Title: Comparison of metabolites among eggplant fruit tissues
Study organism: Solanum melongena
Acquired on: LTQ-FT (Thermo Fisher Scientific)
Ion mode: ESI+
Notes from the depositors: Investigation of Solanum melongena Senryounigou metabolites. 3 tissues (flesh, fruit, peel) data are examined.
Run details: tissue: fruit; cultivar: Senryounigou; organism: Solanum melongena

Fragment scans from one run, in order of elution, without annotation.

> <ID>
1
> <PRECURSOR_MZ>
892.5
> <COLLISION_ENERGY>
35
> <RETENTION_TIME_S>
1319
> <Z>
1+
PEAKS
378.4;0.02,
392.2;0.01,
406.4;0.03,
407.3;0.01,
420.5;0.04,
421.5;0.02,
438.4;0.27,
439.4;0.05,
600.4;0.03,
601.2;0.01,
601.9;0.01,
715.1;0.02,
746.5;1.00,
747.5;0.36,
748.6;0.09,
846.4;0.02,
847.7;0.03,
860.6;0.04,
861.6;0.02,
862.7;0.02
END

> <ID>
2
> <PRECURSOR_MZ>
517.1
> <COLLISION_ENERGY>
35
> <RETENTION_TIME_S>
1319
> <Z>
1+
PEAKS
163.2;0.02,
337.1;0.02,
412.0;0.02,
499.1;1.00,
506.6;0.02
END

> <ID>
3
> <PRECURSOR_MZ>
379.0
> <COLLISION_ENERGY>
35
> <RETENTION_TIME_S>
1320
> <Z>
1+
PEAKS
310.0;1.00,
311.1;0.14,
312.1;0.26
END

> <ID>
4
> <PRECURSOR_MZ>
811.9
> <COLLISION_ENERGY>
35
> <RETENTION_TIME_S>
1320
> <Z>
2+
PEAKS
308.3;0.06,
439.3;0.04,
456.4;0.03,
538.4;0.03,
657.3;0.03,
665.8;0.09,
666.6;0.17,
671.2;0.03,
680.1;1.00,
681.1;0.21,
722.7;0.23,
723.6;0.05,
727.4;0.05,
728.1;0.11,
736.4;0.97,
737.0;0.86,
737.6;0.41,
788.2;0.27,
789.3;0.06,
793.3;0.15,
794.2;0.08,
795.3;0.03,
994.4;0.08,
995.4;0.06,
1065.6;0.12,
1066.6;0.10,
1067.8;0.04,
1136.6;0.04,
1164.6;0.30,
1165.7;0.18,
1166.7;0.11,
1181.6;0.03,
1221.7;0.14,
1222.7;0.09,
1223.6;0.03,
1358.6;0.04
END

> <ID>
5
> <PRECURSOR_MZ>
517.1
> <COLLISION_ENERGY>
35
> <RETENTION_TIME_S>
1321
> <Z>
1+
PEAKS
337.2;0.01,
499.1;1.00
END

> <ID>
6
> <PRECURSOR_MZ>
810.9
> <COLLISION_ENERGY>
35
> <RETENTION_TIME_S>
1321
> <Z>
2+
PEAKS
308.3;0.04,
421.4;0.02,
439.2;0.03,
456.3;0.04,
538.3;0.02,
626.3;0.03,
666.0;0.18,
666.6;0.13,
667.7;0.02,
671.8;0.04,
680.1;1.00,
681.3;0.17,
722.4;0.11,
723.1;0.17,
727.7;0.07,
736.4;0.89,
737.1;0.89,
738.1;0.10,
780.4;0.02,
787.9;0.13,
788.6;0.15,
789.6;0.02,
792.9;0.08,
793.7;0.13,
794.5;0.03,
994.6;0.08,
995.6;0.03,
1065.5;0.14,
1066.6;0.09,
1136.6;0.03,
1164.6;0.32,
1165.6;0.13,
1166.7;0.06,
1221.6;0.12,
1222.7;0.09,
1223.7;0.05
END

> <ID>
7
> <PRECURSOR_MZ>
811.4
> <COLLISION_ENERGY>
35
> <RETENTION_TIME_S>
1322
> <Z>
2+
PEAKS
308.2;0.03,
421.4;0.02,
439.1;0.02,
456.3;0.02,
533.2;0.01,
538.3;0.02,
611.4;0.02,
666.2;0.14,
667.2;0.05,
671.7;0.02,
680.1;0.49,
681.1;0.12,
722.7;0.12,
727.7;0.04,
728.4;0.02,
736.7;1.00,
737.7;0.24,
780.4;0.02,
788.2;0.15,
789.0;0.03,
793.2;0.07,
794.0;0.04,
794.7;0.01,
994.6;0.03,
995.6;0.02,
1065.6;0.07,
1066.6;0.05,
1136.7;0.02,
1164.6;0.16,
1165.6;0.09,
1166.6;0.05,
1221.6;0.07,
1222.7;0.06,
1223.8;0.02,
1358.7;0.02,
1359.6;0.01
END

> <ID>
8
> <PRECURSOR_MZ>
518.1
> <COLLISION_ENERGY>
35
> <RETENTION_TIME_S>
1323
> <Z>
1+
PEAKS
163.1;0.01,
499.2;1.00,
500.2;0.10
END

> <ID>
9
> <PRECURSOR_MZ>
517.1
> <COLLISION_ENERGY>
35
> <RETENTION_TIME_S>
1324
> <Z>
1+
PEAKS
163.2;0.01,
499.1;1.00
END

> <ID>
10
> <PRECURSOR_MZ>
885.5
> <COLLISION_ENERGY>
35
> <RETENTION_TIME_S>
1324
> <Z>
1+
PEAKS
378.5;0.01,
379.5;0.01,
396.5;0.04,
397.4;0.01,
414.4;0.05,
415.6;0.01,
720.6;0.01,
738.5;0.03,
866.6;1.00,
867.6;0.45,
868.6;0.13,
869.7;0.03
END

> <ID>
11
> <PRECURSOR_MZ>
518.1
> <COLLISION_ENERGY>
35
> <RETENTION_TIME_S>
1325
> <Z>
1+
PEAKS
163.2;0.01,
337.1;0.01,
499.1;1.00,
500.3;0.08
END

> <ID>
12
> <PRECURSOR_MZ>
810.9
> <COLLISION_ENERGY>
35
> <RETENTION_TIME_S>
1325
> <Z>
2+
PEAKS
308.2;0.02,
421.3;0.02,
456.4;0.02,
538.4;0.03,
555.5;0.02,
665.9;0.12,
666.5;0.10,
667.6;0.02,
671.4;0.02,
680.1;0.58,
681.0;0.15,
682.3;0.02,
722.7;0.18,
723.7;0.04,
727.6;0.07,
728.5;0.03,
736.6;1.00,
737.6;0.20,
764.2;0.01,
780.5;0.02,
787.9;0.12,
788.6;0.12,
789.7;0.02,
793.4;0.07,
794.4;0.03,
994.5;0.04,
995.5;0.02,
1065.6;0.08,
1066.6;0.05,
1164.6;0.17,
1165.6;0.11,
1166.6;0.04,
1221.6;0.08,
1222.7;0.06,
1223.7;0.02,
1358.6;0.02
END

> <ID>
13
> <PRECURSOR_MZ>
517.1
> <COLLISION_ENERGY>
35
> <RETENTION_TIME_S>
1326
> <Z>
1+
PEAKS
499.1;1.00
END

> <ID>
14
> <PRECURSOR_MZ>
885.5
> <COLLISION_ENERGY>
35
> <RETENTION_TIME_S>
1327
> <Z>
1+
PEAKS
253.3;0.01,
378.5;0.01,
396.4;0.05,
397.5;0.01,
414.4;0.04,
415.4;0.02,
722.6;0.01,
738.6;0.02,
866.6;1.00,
867.6;0.43,
868.6;0.11,
869.7;0.02
END

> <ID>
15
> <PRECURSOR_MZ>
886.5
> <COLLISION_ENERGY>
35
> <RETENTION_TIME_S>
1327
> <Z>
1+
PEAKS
253.3;0.01,
378.5;0.02,
396.5;0.04,
397.5;0.01,
414.4;0.05,
415.5;0.01,
738.5;0.03,
866.6;1.00,
867.6;0.49,
868.6;0.16,
869.7;0.03
END

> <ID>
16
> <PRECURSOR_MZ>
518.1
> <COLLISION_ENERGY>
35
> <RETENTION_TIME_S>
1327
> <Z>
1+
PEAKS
499.1;1.00,
500.1;0.07
END

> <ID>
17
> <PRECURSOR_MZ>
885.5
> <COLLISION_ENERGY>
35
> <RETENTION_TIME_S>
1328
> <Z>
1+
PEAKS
378.4;0.02,
396.4;0.06,
397.5;0.02,
414.4;0.05,
415.4;0.02,
576.5;0.01,
722.5;0.02,
738.5;0.02,
739.6;0.01,
866.6;1.00,
867.6;0.49,
868.6;0.13
END

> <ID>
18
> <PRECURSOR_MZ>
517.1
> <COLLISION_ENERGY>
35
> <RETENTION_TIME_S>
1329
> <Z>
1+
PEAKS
163.1;0.01,
337.2;0.02,
499.1;1.00
END

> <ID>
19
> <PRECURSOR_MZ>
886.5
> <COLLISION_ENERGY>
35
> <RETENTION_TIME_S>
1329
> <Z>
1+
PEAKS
253.4;0.01,
378.4;0.02,
396.4;0.04,
414.3;0.05,
415.4;0.02,
576.4;0.01,
738.5;0.02,
866.6;1.00,
867.6;0.44,
868.6;0.15,
869.6;0.02
END

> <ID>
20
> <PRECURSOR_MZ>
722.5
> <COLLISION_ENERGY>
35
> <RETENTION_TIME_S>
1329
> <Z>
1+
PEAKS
253.2;0.03,
378.4;0.01,
396.5;0.04,
414.5;0.01,
558.6;0.02,
704.5;1.00,
705.5;0.40
END

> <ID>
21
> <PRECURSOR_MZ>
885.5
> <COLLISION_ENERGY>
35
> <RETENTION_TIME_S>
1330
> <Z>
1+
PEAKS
378.6;0.02,
396.5;0.05,
414.5;0.05,
415.5;0.01,
722.7;0.02,
738.6;0.02,
866.5;1.00,
867.5;0.47,
868.5;0.15,
869.5;0.02
END

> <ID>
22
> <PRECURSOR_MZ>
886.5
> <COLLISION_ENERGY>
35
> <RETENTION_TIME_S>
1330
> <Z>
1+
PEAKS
378.5;0.02,
396.4;0.06,
397.6;0.02,
414.4;0.05,
415.4;0.01,
560.7;0.01,
738.5;0.02,
866.6;1.00,
867.6;0.41,
868.6;0.14,
869.7;0.02
END

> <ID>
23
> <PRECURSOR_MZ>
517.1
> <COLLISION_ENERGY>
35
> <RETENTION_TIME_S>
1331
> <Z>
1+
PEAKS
163.1;0.01,
337.1;0.02,
499.1;1.00
END

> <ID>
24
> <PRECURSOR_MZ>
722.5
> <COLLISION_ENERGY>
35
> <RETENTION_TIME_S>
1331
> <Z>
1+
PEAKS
253.2;0.03,
378.6;0.02,
396.5;0.02,
414.4;0.01,
558.6;0.01,
704.5;1.00,
705.5;0.38
END

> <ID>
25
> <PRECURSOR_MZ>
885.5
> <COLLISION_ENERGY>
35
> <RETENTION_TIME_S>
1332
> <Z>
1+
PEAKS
378.4;0.02,
396.4;0.05,
397.5;0.02,
414.5;0.05,
415.5;0.01,
576.5;0.01,
722.6;0.02,
723.7;0.01,
738.5;0.02,
866.6;1.00,
867.6;0.43,
868.6;0.13,
869.5;0.02
END

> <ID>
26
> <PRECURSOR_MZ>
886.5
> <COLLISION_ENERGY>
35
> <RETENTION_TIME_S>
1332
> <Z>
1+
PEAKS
378.5;0.02,
396.4;0.05,
414.5;0.06,
415.5;0.02,
738.5;0.02,
866.6;1.00,
867.6;0.44,
868.6;0.13,
869.7;0.02
END

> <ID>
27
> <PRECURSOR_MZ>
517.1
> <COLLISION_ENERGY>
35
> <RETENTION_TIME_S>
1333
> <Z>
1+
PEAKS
163.1;0.02,
337.1;0.02,
499.1;1.00
END

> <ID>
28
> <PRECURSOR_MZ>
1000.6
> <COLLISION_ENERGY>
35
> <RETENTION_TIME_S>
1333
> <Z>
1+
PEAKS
378.4;0.01,
396.4;0.02,
414.5;0.01,
704.7;0.01,
722.5;0.02,
868.8;0.01,
982.6;1.00,
983.6;0.49,
984.7;0.12
END

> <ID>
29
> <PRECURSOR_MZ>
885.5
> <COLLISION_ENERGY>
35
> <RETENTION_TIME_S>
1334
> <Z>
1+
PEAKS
378.5;0.01,
396.5;0.06,
397.5;0.01,
414.5;0.04,
722.5;0.01,
738.5;0.02,
739.6;0.01,
866.6;1.00,
867.6;0.46,
868.6;0.17,
869.7;0.02
END

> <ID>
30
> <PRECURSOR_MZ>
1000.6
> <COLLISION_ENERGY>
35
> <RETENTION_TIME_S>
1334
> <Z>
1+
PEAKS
396.5;0.02,
722.5;0.02,
868.5;0.01,
982.6;1.00,
983.6;0.48,
984.7;0.13
END

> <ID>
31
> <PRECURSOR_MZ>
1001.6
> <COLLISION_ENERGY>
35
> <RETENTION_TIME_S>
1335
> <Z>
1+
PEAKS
414.4;0.01,
704.4;0.01,
722.6;0.01,
868.7;0.01,
982.6;1.00,
983.6;0.47,
984.7;0.15,
985.8;0.03
END

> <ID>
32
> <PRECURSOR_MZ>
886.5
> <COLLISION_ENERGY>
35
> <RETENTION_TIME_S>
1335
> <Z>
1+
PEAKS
378.3;0.02,
396.4;0.04,
397.4;0.02,
414.5;0.07,
415.5;0.01,
720.7;0.01,
722.5;0.01,
738.6;0.01,
866.6;1.00,
867.6;0.46,
868.6;0.14,
869.6;0.03
END

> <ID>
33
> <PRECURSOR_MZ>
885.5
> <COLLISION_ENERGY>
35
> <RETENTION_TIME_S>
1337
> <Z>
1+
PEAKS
253.2;0.01,
379.4;0.01,
396.4;0.04,
397.4;0.01,
414.4;0.05,
415.4;0.01,
720.5;0.01,
722.5;0.01,
738.5;0.01,
866.6;1.00,
867.6;0.45,
868.6;0.14,
869.6;0.03
END

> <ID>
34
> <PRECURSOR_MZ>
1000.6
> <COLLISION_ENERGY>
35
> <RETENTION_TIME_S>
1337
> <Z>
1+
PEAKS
414.4;0.01,
847.0;0.01,
934.9;0.02,
982.6;1.00,
983.6;0.44,
984.6;0.13
END

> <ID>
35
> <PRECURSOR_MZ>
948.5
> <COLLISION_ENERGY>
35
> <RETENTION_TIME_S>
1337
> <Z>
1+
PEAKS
408.5;0.02,
744.5;0.05,
745.5;0.02,
844.6;0.05,
845.5;0.02,
862.7;0.03,
902.6;0.04,
904.5;1.00,
905.6;0.46
END

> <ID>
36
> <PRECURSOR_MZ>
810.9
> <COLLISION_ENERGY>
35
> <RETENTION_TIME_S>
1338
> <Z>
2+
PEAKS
308.2;0.03,
421.4;0.02,
456.3;0.02,
538.3;0.02,
609.4;0.01,
666.0;0.14,
667.0;0.05,
671.3;0.02,
679.8;0.31,
680.5;0.28,
681.2;0.09,
682.2;0.02,
722.7;0.15,
723.6;0.02,
727.7;0.05,
728.4;0.02,
736.6;1.00,
737.7;0.14,
780.3;0.02,
788.2;0.14,
789.1;0.04,
792.8;0.03,
793.5;0.06,
794.2;0.02,
994.5;0.04,
995.4;0.02,
1065.5;0.09,
1066.5;0.04,
1136.7;0.02,
1164.6;0.19,
1165.6;0.12,
1166.7;0.03,
1181.7;0.01,
1221.7;0.07,
1222.7;0.05,
1358.7;0.02
END

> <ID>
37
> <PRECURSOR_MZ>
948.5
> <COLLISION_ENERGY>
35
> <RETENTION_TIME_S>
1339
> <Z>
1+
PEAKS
408.4;0.01,
744.5;0.05,
745.5;0.03,
844.5;0.05,
845.6;0.02,
862.5;0.02,
863.6;0.01,
902.6;0.03,
904.5;1.00,
905.5;0.47
END

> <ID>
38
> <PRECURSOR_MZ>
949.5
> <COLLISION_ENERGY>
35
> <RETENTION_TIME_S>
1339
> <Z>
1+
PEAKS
408.5;0.02,
716.7;0.01,
744.5;0.04,
745.5;0.02,
844.6;0.05,
845.6;0.02,
862.7;0.02,
863.6;0.01,
904.5;1.00,
905.6;0.47,
906.6;0.14
END

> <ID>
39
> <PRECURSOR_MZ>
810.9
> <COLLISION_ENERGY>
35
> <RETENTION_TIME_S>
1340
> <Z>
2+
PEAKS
308.2;0.04,
407.4;0.02,
421.3;0.02,
439.3;0.03,
456.3;0.03,
538.4;0.03,
626.4;0.02,
666.1;0.25,
667.0;0.04,
671.2;0.03,
680.1;0.87,
681.3;0.18,
722.7;0.22,
723.7;0.10,
727.7;0.06,
728.6;0.06,
736.4;1.00,
737.2;0.86,
780.4;0.03,
787.9;0.16,
788.7;0.14,
792.8;0.03,
793.5;0.11,
794.6;0.03,
994.5;0.08,
995.6;0.03,
1065.5;0.12,
1066.6;0.07,
1067.7;0.02,
1164.6;0.27,
1165.6;0.17,
1166.6;0.06,
1221.7;0.12,
1222.7;0.08,
1223.6;0.05,
1358.7;0.02
END

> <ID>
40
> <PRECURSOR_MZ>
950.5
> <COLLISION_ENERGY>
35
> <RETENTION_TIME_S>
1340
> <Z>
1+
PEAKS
408.5;0.01,
744.5;0.04,
745.6;0.01,
844.5;0.03,
845.5;0.02,
846.5;0.01,
862.5;0.02,
904.5;1.00,
905.6;0.55,
906.6;0.14,
907.5;0.04
END
